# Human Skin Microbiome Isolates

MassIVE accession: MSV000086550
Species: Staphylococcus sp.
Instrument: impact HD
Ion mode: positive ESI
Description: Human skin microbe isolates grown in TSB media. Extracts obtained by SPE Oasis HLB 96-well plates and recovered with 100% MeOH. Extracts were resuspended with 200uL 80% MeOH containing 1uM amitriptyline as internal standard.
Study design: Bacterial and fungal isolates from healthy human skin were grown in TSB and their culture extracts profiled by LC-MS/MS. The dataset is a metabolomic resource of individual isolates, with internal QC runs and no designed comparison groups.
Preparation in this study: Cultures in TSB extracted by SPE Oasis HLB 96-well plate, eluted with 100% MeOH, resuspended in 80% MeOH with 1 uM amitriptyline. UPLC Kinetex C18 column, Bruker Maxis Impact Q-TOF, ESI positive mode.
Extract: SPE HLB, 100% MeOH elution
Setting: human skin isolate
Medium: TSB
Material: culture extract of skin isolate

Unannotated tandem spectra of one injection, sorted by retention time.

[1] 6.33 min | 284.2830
Low: 81.039, 109.076, 116.081, 130.096, 200.190 | Mid: 88.045, 102.064 | High: 284.283

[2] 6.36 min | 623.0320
Low: 269.923, 329.947, 333.941, 395.962 | Mid: 289.931, 331.944, 351.952, 373.956, 413.972, 415.967, 457.978, 541.007 | High: 393.964, 455.983, 475.990, 477.986, 540.004, 558.015, 623.032

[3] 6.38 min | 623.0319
Low: 269.925, 287.936, 290.916, 291.926, 329.948, 353.948, 478.986 | Mid: 289.932, 331.944, 351.952, 395.960, 413.971, 415.967, 455.984, 457.980, 541.009 | High: 393.963, 475.991, 477.985, 540.005, 558.015, 623.032

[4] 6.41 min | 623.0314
Low: 125.966, 291.926, 333.939, 395.961, 478.985 | Mid: 289.931, 331.945, 351.951, 353.949, 413.971, 415.967, 457.979, 541.006 | High: 393.965, 455.984, 475.990, 477.985, 540.004, 558.015, 623.032

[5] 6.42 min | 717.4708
Low: 195.987 | Mid: 523.469, 524.472, 717.475 | High: 194.985

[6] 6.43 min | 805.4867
Mid: 284.010, 524.471, 805.487 | High: 283.007, 523.469

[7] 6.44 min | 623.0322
Low: 269.925, 329.950, 353.948, 373.957, 478.985 | Mid: 289.930, 331.944, 351.951, 413.971, 415.967, 457.977, 541.006 | High: 393.964, 455.983, 475.988, 477.986, 540.003, 558.015, 623.032

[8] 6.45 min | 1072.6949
Low: 959.621 | High: 1072.694

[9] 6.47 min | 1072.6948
Low: 711.414 | High: 1072.694

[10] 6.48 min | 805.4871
Mid: 284.011, 524.473, 805.486 | High: 283.007, 523.470

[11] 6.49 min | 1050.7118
Mid: 86.066, 199.161, 229.101, 245.171, 360.206, 456.286, 568.372, 709.517, 938.623, 1032.699 | High: 227.160, 342.194, 352.240, 370.253, 455.282, 465.328, 483.341, 596.427, 699.467, 700.471, 937.628, 1050.714

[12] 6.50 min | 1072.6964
Low: 445.113, 717.494, 721.447, 739.451 | High: 1072.694

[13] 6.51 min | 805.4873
Mid: 284.011, 523.471, 524.473, 805.490 | High: 283.007

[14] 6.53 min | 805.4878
Mid: 284.009, 524.473, 805.489 | High: 283.007, 523.470

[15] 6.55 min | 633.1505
Low: 194.985, 223.047, 224.050, 225.044, 226.034, 266.981, 285.995, 286.994, 299.049, 300.045, 301.045, 343.006, 355.063, 356.057, 357.061, 358.061, 361.017, 371.098, 373.087, 431.080, 631.479 | High: 633.150

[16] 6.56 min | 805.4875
Mid: 284.013, 524.469 | High: 283.007, 523.470, 805.488

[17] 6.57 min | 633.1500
Low: 73.016, 167.035, 223.050, 224.047, 225.039, 226.031, 227.025, 242.830, 281.040, 284.998, 285.993, 286.999, 299.049, 300.051, 301.049, 355.059, 356.062, 358.062, 359.018, 361.019 | Mid: 357.061 | High: 633.150

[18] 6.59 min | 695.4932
Low: 97.073, 109.073, 262.096, 278.089, 300.249, 312.287, 522.460 | Mid: 95.056, 137.108, 260.077, 288.074, 299.247, 306.086, 311.287, 521.455, 525.477 | High: 523.470, 524.474

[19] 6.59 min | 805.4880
Mid: 284.009, 524.474, 805.491 | High: 283.007, 523.471

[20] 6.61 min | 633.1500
Low: 149.022, 194.984, 197.113, 223.047, 225.032, 226.031, 287.001, 301.047, 355.061, 356.059, 358.055, 359.018, 361.025, 631.461 | Mid: 357.060 | High: 633.150

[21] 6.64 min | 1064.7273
Mid: 384.266, 479.346, 540.375, 586.377, 592.432, 611.446, 685.443, 723.521, 838.555, 1046.720 | High: 227.161, 342.193, 366.257, 455.280, 456.281, 497.358, 568.369, 610.441, 699.465, 700.469, 951.641, 1064.728

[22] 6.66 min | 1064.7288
Mid: 229.102, 409.271, 456.285, 540.373, 592.434, 723.527, 1046.720 | High: 199.161, 227.159, 342.192, 366.258, 384.270, 455.283, 497.358, 568.373, 610.439, 611.447, 685.453, 699.466, 700.469, 951.648, 1064.731

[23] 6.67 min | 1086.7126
Low: 523.477, 739.444 | High: 1086.709

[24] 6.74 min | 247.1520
Low: 83.029, 149.066 | Mid: 107.033, 120.054, 125.065, 165.091, 189.096 | High: 124.061, 148.065

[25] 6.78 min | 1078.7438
Mid: 86.066, 227.158, 245.173, 380.272, 437.274, 456.286, 473.294, 511.375, 512.381, 568.368, 586.382, 625.463, 965.655, 1050.747, 1060.735 | High: 342.195, 455.281, 493.362, 624.456, 699.467, 700.468, 1078.742

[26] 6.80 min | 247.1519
Low: 125.064 | Mid: 83.030, 107.032, 120.054, 154.051, 165.091 | High: 124.061, 148.064

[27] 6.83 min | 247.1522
Mid: 83.029, 107.032, 120.055, 125.065, 165.092 | High: 124.061, 148.064

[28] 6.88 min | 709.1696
Mid: 537.486 | High: 707.170, 709.168

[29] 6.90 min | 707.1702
Low: 176.972, 195.988, 196.990, 223.049, 299.050, 301.048, 355.061, 356.062, 359.022, 360.020, 538.489 | Mid: 357.059, 509.455, 510.455, 537.483, 704.456 | High: 194.985, 707.170

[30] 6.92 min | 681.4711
Low: 123.091, 299.248, 311.282 | Mid: 97.072, 109.074, 137.108, 285.232, 355.061, 511.458 | High: 509.452, 510.457

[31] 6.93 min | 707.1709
Low: 95.056, 223.048, 284.997, 299.050, 301.053, 355.062, 356.063, 361.022, 538.489, 703.456 | Mid: 195.988, 357.060, 509.455, 510.458, 537.487, 704.460 | High: 194.984, 707.170

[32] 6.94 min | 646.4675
Low: 194.984, 284.800, 517.309, 523.474, 524.468, 535.344, 545.448, 551.502, 643.556, 644.016, 644.550 | Mid: 534.338 | High: 646.466

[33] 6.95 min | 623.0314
Low: 125.966, 252.071, 287.935, 290.916, 329.948, 395.960, 478.984 | Mid: 289.932, 331.945, 351.953, 353.946, 413.970, 415.967, 457.980, 541.006 | High: 393.965, 455.983, 475.990, 477.985, 540.004, 558.016, 623.031

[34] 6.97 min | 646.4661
Low: 120.941, 194.984, 224.081, 404.191, 422.208, 523.467, 524.486, 535.344, 536.353, 546.465, 643.432, 644.537 | Mid: 534.340 | High: 646.467

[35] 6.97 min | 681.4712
Low: 109.073, 111.088, 137.109, 311.282 | Mid: 95.057, 123.092, 285.230, 299.247, 511.460 | High: 509.454, 510.459

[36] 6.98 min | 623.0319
Low: 252.072, 333.939, 373.956, 395.959, 478.986 | Mid: 289.931, 291.927, 331.945, 351.952, 353.948, 413.970, 415.967, 455.983, 457.977, 541.006 | High: 393.964, 475.989, 477.985, 540.004, 558.016, 623.032

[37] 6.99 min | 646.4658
Low: 85.070, 95.058, 355.126, 422.207, 437.192, 507.439, 517.308, 523.470, 524.477, 535.339, 545.461, 643.453 | Mid: 534.337 | High: 646.464

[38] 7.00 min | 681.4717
Low: 95.057, 211.188, 311.285, 511.458, 551.328 | Mid: 137.108, 285.230, 299.248 | High: 509.452, 510.456

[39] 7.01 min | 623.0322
Low: 252.073, 269.924, 287.936, 291.928, 309.940, 353.946, 373.956, 395.959 | Mid: 289.931, 331.944, 351.952, 413.970, 415.966, 455.983, 457.979, 541.007 | High: 393.965, 475.990, 477.985, 540.004, 558.016, 623.032

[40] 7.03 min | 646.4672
Low: 109.075, 194.984, 517.308, 523.476, 535.347, 545.454, 644.023, 644.480 | Mid: 534.339 | High: 646.466

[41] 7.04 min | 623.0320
Low: 125.966, 291.928, 329.949, 353.948, 373.957 | Mid: 269.924, 289.931, 331.944, 351.952, 413.971, 415.966, 455.983, 457.979, 541.005 | High: 393.964, 475.990, 477.986, 540.005, 558.015, 623.031

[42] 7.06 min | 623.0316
Low: 125.966, 269.924, 290.915, 333.943, 353.947, 373.958, 395.959 | Mid: 289.931, 331.944, 351.953, 413.971, 415.966, 455.983, 457.977, 541.007 | High: 393.965, 475.991, 477.985, 540.004, 558.015, 623.032

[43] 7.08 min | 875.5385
Low: 509.456, 510.464, 676.377, 703.450, 704.468, 705.459, 726.432, 739.450, 762.462, 776.476, 789.459, 790.467, 803.480, 804.477 | Mid: 194.985, 873.556 | High: 875.540

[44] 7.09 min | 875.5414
Low: 195.986, 198.957, 449.259, 509.454, 510.453, 607.402, 703.456, 704.458, 726.447, 739.456, 789.456, 790.452, 803.488, 804.491, 872.174, 873.552 | Mid: 194.984 | High: 875.540

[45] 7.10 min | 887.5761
Low: 194.984, 198.955, 523.477, 645.350, 646.357, 717.473, 725.438, 739.451, 740.474 | High: 887.574

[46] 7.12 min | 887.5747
Low: 145.026, 194.984, 299.247, 300.253, 347.094, 523.463, 524.469, 646.350, 717.468, 725.432, 739.448 | Mid: 645.348 | High: 887.575

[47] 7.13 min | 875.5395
Low: 510.457, 531.430, 872.171 | Mid: 195.991, 509.457, 703.447, 704.453, 726.458, 739.446, 873.552 | High: 194.985, 875.542

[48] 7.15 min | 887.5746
Low: 198.955, 285.229, 299.237, 509.460, 510.448, 523.473, 524.472, 646.352, 686.438, 717.467, 718.477, 725.437, 726.433, 739.450 | Mid: 194.985, 645.346 | High: 887.575

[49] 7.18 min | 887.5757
Low: 127.013, 194.984, 198.949, 299.245, 300.246, 383.220, 509.465, 510.454, 523.469, 524.468, 646.342, 717.475, 718.472, 725.432, 725.484, 739.452, 803.480 | Mid: 645.347 | High: 887.575

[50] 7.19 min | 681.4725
Low: 109.074, 111.090, 137.108, 311.284 | Mid: 95.056, 123.091, 211.189, 285.232, 299.245, 439.198, 495.261, 496.268, 511.462, 551.326, 607.390, 608.393 | High: 509.453, 510.457

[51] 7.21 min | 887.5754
Low: 198.955, 413.294, 509.455, 523.472, 646.349, 685.430, 717.470, 718.477, 725.439, 740.462, 803.486, 804.499, 817.488 | Mid: 194.985, 645.350 | High: 887.573

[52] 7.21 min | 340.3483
Low: 95.055, 109.076, 214.200, 338.280, 338.335 | Mid: 88.045, 102.062, 256.248 | High: 340.347

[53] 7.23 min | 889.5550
Low: 194.983, 198.955, 725.434, 803.482 | High: 887.575, 889.557

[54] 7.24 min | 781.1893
Low: 167.035, 198.957, 284.998, 286.997, 300.050, 358.060, 371.090, 373.095, 431.082, 607.394 | Mid: 223.048, 299.050, 301.049, 355.059, 356.062, 357.060, 359.019, 360.020, 361.015, 523.465, 725.431 | High: 781.189

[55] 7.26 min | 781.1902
Low: 225.041, 284.997, 286.995, 300.052, 301.048, 358.057, 360.022, 371.101, 372.092, 430.082, 431.083, 523.469, 725.432 | Mid: 223.047, 299.050, 355.062, 356.062, 357.060, 359.021, 361.018, 373.088 | High: 781.190

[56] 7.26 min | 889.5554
Low: 194.986, 198.957, 229.088, 523.467, 645.346, 726.445, 803.486, 804.482, 887.439 | Mid: 725.435, 887.571 | High: 889.556

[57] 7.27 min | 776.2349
Mid: 149.022, 224.047, 225.026, 266.984, 281.039, 284.997, 285.998, 297.069, 300.051, 341.009, 357.058, 360.019, 372.093, 429.085, 430.082, 445.115 | High: 223.047, 299.050, 355.061, 356.061, 359.020, 371.093

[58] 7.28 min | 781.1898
Low: 124.060, 225.040, 285.999, 358.059, 371.097, 372.093, 373.087, 431.081, 523.471, 725.443 | Mid: 223.047, 285.000, 299.051, 300.050, 301.050, 355.061, 356.063, 357.061, 359.020, 360.023, 361.018 | High: 781.191

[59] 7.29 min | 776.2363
Mid: 149.021, 167.034, 224.049, 225.028, 281.040, 300.052, 301.050, 341.010, 357.058, 360.022, 361.017, 372.095, 430.083, 445.115 | High: 223.048, 284.998, 299.050, 355.061, 356.062, 359.019, 371.092, 429.082

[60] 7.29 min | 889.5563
Low: 198.952, 226.933 | Mid: 194.984, 230.235, 509.450, 718.464, 726.436, 887.641 | High: 725.438, 887.571, 889.557
